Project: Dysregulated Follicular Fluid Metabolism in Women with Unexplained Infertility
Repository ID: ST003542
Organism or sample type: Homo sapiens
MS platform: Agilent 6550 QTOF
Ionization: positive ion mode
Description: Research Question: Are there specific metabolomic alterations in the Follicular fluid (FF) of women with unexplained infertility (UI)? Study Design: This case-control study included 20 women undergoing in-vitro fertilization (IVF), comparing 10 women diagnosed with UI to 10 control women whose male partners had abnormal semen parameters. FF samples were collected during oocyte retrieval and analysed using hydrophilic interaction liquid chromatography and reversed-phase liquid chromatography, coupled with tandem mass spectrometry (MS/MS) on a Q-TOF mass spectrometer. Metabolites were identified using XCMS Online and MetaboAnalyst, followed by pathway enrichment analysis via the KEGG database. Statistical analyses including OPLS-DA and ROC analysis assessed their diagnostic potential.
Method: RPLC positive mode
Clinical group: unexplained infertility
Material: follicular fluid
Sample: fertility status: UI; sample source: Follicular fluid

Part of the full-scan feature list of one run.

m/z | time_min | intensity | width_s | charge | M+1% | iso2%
314.158 | 5.00 | 1.5e4 | 23 | 1 | 21 | -
244.153 | 5.00 | 1.3e4 | 12 | - | - | -
151.147 | 5.00 | 1.1e4 | 23 | - | - | -
217.075 | 5.00 | 9.2e3 | 27 | 1 | 20 | -
332.205 | 5.00 | 8.9e3 | 23 | - | - | -
268.153 | 5.00 | 8.3e3 | 35 | - | - | -
223.131 | 5.00 | 7.7e3 | 52 | - | - | -
287.109 | 5.00 | 7.6e3 | 16 | - | - | -
236.139 | 5.00 | 7.3e3 | 19 | - | - | -
271.151 | 5.00 | 6.9e3 | 27 | - | - | -
172.169 | 5.00 | 6.9e3 | 41 | - | - | -
333.202 | 5.00 | 5.2e3 | 23 | - | - | -
125.059 | 5.00 | 4.2e3 | 73 | - | - | -
103.075 | 5.00 | 4.1e3 | 49 | - | - | -
116.105 | 5.00 | 4.0e3 | 27 | - | - | -
365.230 | 5.00 | 3.9e3 | 49 | - | - | -
286.107 | 5.00 | 3.3e3 | 31 | - | - | -
392.261 | 5.00 | 3.3e3 | 36 | - | - | -
182.117 | 5.00 | 3.1e3 | 40 | - | - | -
222.171 | 5.00 | 2.4e3 | 23 | - | - | -
260.220 | 5.00 | 1.9e3 | 23 | - | - | -
372.234 | 5.00 | 1.6e3 | 23 | - | - | -
353.192 | 5.00 | 1.6e3 | 35 | - | - | -
312.017 | 5.00 | 1.3e3 | 41 | - | - | -
258.169 | 5.05 | 9.6e3 | 30 | - | - | -
393.220 | 5.05 | 5.8e3 | 15 | - | - | -
167.142 | 5.05 | 5.7e3 | 30 | - | - | -
460.236 | 5.05 | 5.5e3 | 10 | - | - | -
236.199 | 5.05 | 4.7e3 | 15 | - | - | -
269.135 | 5.05 | 4.6e3 | 34 | - | - | -
374.251 | 5.05 | 4.4e3 | 34 | - | - | -
253.142 | 5.05 | 3.8e3 | 27 | - | - | -
390.246 | 5.05 | 3.5e3 | 30 | - | - | -
225.148 | 5.05 | 3.2e3 | 115 | - | - | -
377.178 | 5.05 | 3.2e3 | 15 | - | - | -
359.217 | 5.05 | 2.4e3 | 19 | - | - | -
279.156 | 5.05 | 2.3e3 | 41 | - | - | -
288.144 | 5.05 | 2.0e3 | 33 | - | - | -
315.134 | 5.05 | 1.9e3 | 31 | - | - | -
418.276 | 5.05 | 1.9e3 | 23 | - | - | -
